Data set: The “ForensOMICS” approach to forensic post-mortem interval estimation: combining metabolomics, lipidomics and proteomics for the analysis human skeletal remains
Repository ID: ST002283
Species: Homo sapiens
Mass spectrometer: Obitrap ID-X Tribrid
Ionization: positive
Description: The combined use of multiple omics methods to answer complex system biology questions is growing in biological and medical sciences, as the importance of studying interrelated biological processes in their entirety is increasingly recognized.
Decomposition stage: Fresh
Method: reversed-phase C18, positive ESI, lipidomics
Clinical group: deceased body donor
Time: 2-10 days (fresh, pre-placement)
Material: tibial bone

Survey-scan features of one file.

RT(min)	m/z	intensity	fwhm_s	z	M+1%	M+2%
9.82	987.783	1.1e6	11	1	90	-
9.82	992.807	6.9e5	7	1	67	-
9.82	541.415	3.3e5	4	-	-	-
9.82	580.430	3.0e5	11	-	-	-
9.82	673.495	2.7e5	11	-	-	-
9.83	966.796	1.3e6	11	1	63	-
9.83	841.691	7.8e5	12	-	-	-
9.83	369.353	7.5e5	6	1	38	-
9.83	1012.864	6.5e5	10	-	-	-
9.83	980.847	5.9e5	5	1	53	-
9.83	378.359	4.6e5	22	-	-	-
9.83	771.052	4.1e5	17	-	-	-
9.83	889.689	2.8e5	8	-	-	-
9.83	500.380	2.7e5	16	-	-	-
9.84	563.404	5.6e5	15	-	-	-
9.84	849.737	5.5e5	10	-	-	-
9.84	1015.804	3.7e5	14	-	-	-
9.84	921.798	3.0e5	7	-	-	-
9.85	990.791	5.1e5	11	-	-	-
9.87	1014.802	8.7e5	15	-	-	-
9.87	558.418	3.5e5	17	-	-	-
9.87	1037.878	1.6e6	10	1	39	-
9.87	857.684	7.2e5	10	-	-	-
9.87	724.646	4.4e5	4	-	-	-
9.87	700.558	3.2e5	6	-	-	-
9.87	624.593	2.7e5	3	-	-	-
9.88	621.771	4.2e5	9	-	-	-
9.89	820.703	1.3e6	15	1	47	-
9.89	800.060	1.2e6	3	-	-	-
9.89	1013.799	9.3e5	15	-	-	-
9.89	848.733	8.6e5	10	-	-	-
9.89	906.260	7.3e5	4	1	88	68
9.89	923.638	7.2e5	6	2	72	-
9.89	904.696	6.3e5	4	-	-	-
9.89	936.765	5.7e5	14	-	-	-
9.89	1184.846	5.7e5	9	1	50	-
9.89	820.600	5.2e5	11	-	-	-
9.89	888.112	4.3e5	18	-	-	-
9.89	541.451	4.2e5	16	-	-	-
9.89	638.974	4.1e5	31	-	-	-
9.89	922.668	3.9e5	12	-	-	-
9.89	702.502	3.6e5	38	-	-	-
9.89	1016.854	3.6e5	5	-	-	-
9.89	488.360	3.3e5	9	-	-	-
9.89	899.764	3.3e5	2	-	-	-
9.89	815.078	3.2e5	12	-	-	-
9.93	667.672	7.0e5	4	-	-	-
9.93	758.630	5.4e5	5	1	54	-
9.93	959.730	3.5e5	13	-	-	-
9.93	810.718	3.4e5	30	-	-	-
9.94	799.558	1.1e6	5	1	40	-
9.94	690.496	8.1e5	4	-	-	-
9.94	534.053	4.6e5	12	-	-	-
9.94	528.407	3.2e5	29	-	-	-
9.94	967.665	2.9e5	6	-	-	-
9.94	778.047	1.6e6	8	-	-	-
9.94	874.749	1.2e6	17	1	56	-
9.94	628.464	8.2e5	6	-	-	-
9.94	548.729	7.1e5	3	-	-	-
9.94	900.766	6.9e5	16	-	-	-
9.94	778.548	6.5e5	4	-	-	-
9.94	876.663	5.2e5	3	-	-	-
9.94	510.401	5.0e5	4	-	-	-
9.94	674.645	4.9e5	5	1	62	-
9.94	969.846	4.4e5	15	-	-	-
9.94	744.585	3.8e5	12	-	-	-
9.94	733.552	3.8e5	16	-	-	-
9.94	576.411	3.8e5	8	-	-	-
9.94	899.673	3.8e5	6	1	71	-
9.94	710.627	3.6e5	11	-	-	-
9.94	583.410	3.4e5	7	-	-	-
9.94	946.153	3.4e5	18	-	-	-
9.94	528.438	3.4e5	13	-	-	-
9.94	616.960	3.4e5	6	-	-	-
9.94	524.376	3.2e5	14	-	-	-
9.94	651.122	3.1e5	4	-	-	-
9.94	578.415	3.0e5	4	-	-	-
9.94	585.441	3.0e5	13	-	-	-
9.94	391.343	2.9e5	4	-	-	-
9.94	713.010	2.9e5	10	-	-	-
9.94	367.270	2.8e5	10	-	-	-
9.96	749.039	5.4e5	22	-	-	-
9.97	592.755	5.1e5	27	-	-	-
9.97	554.060	3.1e5	5	-	-	-
9.98	709.617	4.5e5	12	-	-	-
9.99	768.672	1.4e6	7	1	60	23
9.99	796.698	1.1e6	9	1	36	-
9.99	696.593	7.7e5	4	1	36	-
9.99	925.690	7.2e5	12	-	-	-
9.99	1022.886	6.2e5	16	-	-	-
9.99	897.139	4.1e5	9	-	-	-
9.99	563.738	3.6e5	4	-	-	-
9.99	568.402	3.4e5	14	-	-	-
10.01	736.645	5.2e5	3	-	-	-
10.01	607.096	5.0e5	9	-	-	-
10.01	554.392	3.2e5	5	-	-	-
10.02	708.614	9.7e5	12	-	-	-
10.02	712.509	9.6e5	12	-	-	-
10.02	801.697	8.0e5	10	1	58	-
10.02	901.769	6.2e5	14	-	-	-
10.02	421.353	4.2e5	22	-	-	-
10.02	887.610	3.9e5	13	-	-	-
10.02	621.770	3.7e5	6	-	-	-
10.02	912.477	3.5e5	9	-	-	-
10.02	488.359	3.5e5	7	-	-	-
10.02	553.726	3.1e5	4	-	-	-
10.03	978.776	6.6e5	15	-	-	-
10.03	793.065	4.8e5	7	-	-	-
10.03	871.729	4.1e5	9	-	-	-
10.03	864.625	3.3e5	4	-	-	-
10.03	1042.861	2.9e5	4	-	-	-
10.03	964.714	5.4e5	6	-	-	-
10.04	997.806	1.2e6	12	-	-	-
10.04	971.790	1.1e6	13	-	-	-
10.04	896.744	9.9e5	10	-	-	-
10.04	951.705	8.4e5	11	-	-	-
10.04	879.612	7.9e5	7	1	46	-
10.04	820.600	5.9e5	2	-	-	-
10.04	1023.833	5.6e5	9	-	-	-
10.04	844.587	5.3e5	5	-	-	-
10.04	838.710	5.1e5	4	1	66	-
10.04	438.343	4.5e5	6	-	-	-
10.04	1001.850	4.4e5	8	-	-	-
10.04	945.651	4.3e5	9	-	-	-
10.04	760.579	4.1e5	6	-	-	-
10.04	844.743	3.8e5	5	-	-	-
10.04	613.483	3.8e5	6	-	-	-
10.04	585.477	3.6e5	15	-	-	-
10.04	975.840	3.2e5	5	-	-	-
10.04	924.642	3.0e5	15	-	-	-
10.04	378.331	2.7e5	12	-	-	-
10.05	972.824	8.5e5	8	-	-	-
10.05	931.668	6.4e5	3	-	-	-
10.05	926.693	4.8e5	8	-	-	-
10.05	873.740	3.0e5	8	-	-	-
10.07	725.609	9.6e5	5	1	55	-
10.07	1016.850	4.5e5	12	-	-	-
10.08	563.069	5.5e5	6	-	-	-
10.08	1034.857	3.2e5	8	-	-	-
10.09	867.705	8.3e5	15	-	-	-
10.09	539.385	2.8e5	8	-	-	-
10.10	734.630	9.8e5	6	1	43	-
10.10	847.294	8.1e5	4	1	67	-
10.10	846.292	6.8e5	4	-	-	-
10.10	938.741	5.6e5	8	-	-	-
10.10	651.648	5.3e5	4	-	-	-
10.10	629.503	3.6e5	17	-	-	-
10.10	938.833	3.5e5	4	-	-	-
10.10	651.457	2.9e5	8	-	-	-
10.11	931.890	5.8e5	7	-	-	-
10.12	981.793	1.4e6	12	-	-	-
10.12	880.114	8.9e5	17	-	-	-
10.12	760.646	8.8e5	7	1	44	-
10.12	973.825	8.4e5	8	-	-	-
10.12	870.759	6.4e5	8	1	67	-
10.12	919.809	5.9e5	3	-	-	-
10.12	858.603	5.8e5	6	-	-	-
10.12	682.599	5.1e5	5	-	-	-
10.12	952.708	4.9e5	7	1	65	-
10.12	762.659	4.3e5	8	-	-	-
10.12	968.167	3.8e5	6	-	-	-
10.12	990.798	3.2e5	7	-	-	-
10.12	698.608	2.8e5	5	-	-	-
10.12	777.579	2.8e5	4	-	-	-
10.13	624.630	1.0e6	4	1	63	-
10.13	988.850	3.9e5	7	-	-	-
10.13	453.399	3.3e5	5	-	-	-
10.13	660.516	2.9e5	11	-	-	-
10.13	568.401	2.8e5	5	-	-	-
10.15	621.770	3.0e5	4	-	-	-
10.16	553.725	3.1e5	3	-	-	-
10.16	843.706	9.6e5	6	1	84	-
10.16	896.774	7.3e5	6	-	-	-
10.16	817.692	4.3e5	8	-	-	-
10.17	662.645	7.3e5	6	1	60	-
10.17	668.656	5.6e5	5	1	51	-
10.17	491.375	5.5e5	6	2	62	-
10.17	388.255	5.4e5	4	-	-	-
10.17	812.698	5.4e5	4	1	44	35
10.17	482.370	4.7e5	5	-	-	-
10.17	733.552	4.6e5	5	-	-	-
10.17	713.011	4.6e5	4	-	-	-
10.17	476.307	3.6e5	24	-	-	-
10.17	1007.837	3.4e5	2	-	-	-
10.17	616.489	3.2e5	13	-	-	-
10.17	597.488	3.1e5	9	-	-	-
10.17	1185.850	2.9e5	9	-	-	-
10.17	395.357	2.8e5	19	-	-	-
10.17	690.997	2.8e5	7	-	-	-
10.18	866.744	1.4e6	9	1	59	-
10.18	965.797	1.1e6	14	-	-	-
10.18	921.744	8.0e5	11	-	-	-
10.18	602.444	5.5e5	6	-	-	-
10.18	887.610	4.6e5	6	-	-	-
10.18	815.079	4.0e5	5	-	-	-
10.18	974.840	4.0e5	5	-	-	-
10.18	497.425	3.4e5	4	-	-	-
10.18	709.516	3.3e5	2	-	-	-
10.18	702.502	3.2e5	4	-	-	-
10.18	580.430	3.1e5	12	-	-	-
